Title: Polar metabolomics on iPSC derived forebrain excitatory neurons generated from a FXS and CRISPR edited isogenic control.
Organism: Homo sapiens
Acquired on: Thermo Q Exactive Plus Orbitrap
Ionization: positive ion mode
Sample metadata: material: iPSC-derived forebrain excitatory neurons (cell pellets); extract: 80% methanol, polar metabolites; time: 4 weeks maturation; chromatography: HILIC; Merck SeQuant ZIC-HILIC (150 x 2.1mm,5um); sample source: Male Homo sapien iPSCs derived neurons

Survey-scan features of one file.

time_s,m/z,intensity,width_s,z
122,460.269,2.8e5,14,-
122,325.201,2.8e5,17,-
122,111.044,2.5e5,18,-
122,430.203,2.5e5,7,-
122,153.091,2.4e5,21,-
122,283.190,2.4e5,7,-
122,107.086,2.4e5,26,-
122,309.206,2.4e5,9,-
122,269.174,2.4e5,16,-
122,237.185,2.3e5,11,-
122,81.730,2.3e5,20,-
122,253.180,2.3e5,16,-
122,129.055,2.3e5,17,-
122,720.589,2.3e5,26,-
122,546.524,2.1e5,14,-
122,149.132,2.1e5,17,-
122,364.232,2.1e5,17,-
122,352.306,2.1e5,11,-
122,251.128,2.0e5,21,-
122,239.164,2.0e5,20,-
122,125.000,2.0e5,18,-
122,400.268,2.0e5,10,-
122,409.162,1.9e5,13,-
122,341.195,1.9e5,14,-
122,223.133,1.8e5,26,-
122,299.185,1.8e5,10,-
122,386.253,1.8e5,9,-
122,378.249,1.8e5,6,-
122,279.232,1.8e5,10,-
122,85.065,1.6e5,20,-
122,418.243,1.6e5,9,-
122,235.133,1.5e5,21,-
122,293.174,1.4e5,9,-
122,350.217,1.4e5,7,-
122,327.216,1.4e5,10,-
122,323.222,1.3e5,7,-
122,277.180,1.3e5,6,-
122,728.558,1.1e5,14,-
124,265.107,4.4e5,14,-
124,385.164,4.0e5,13,-
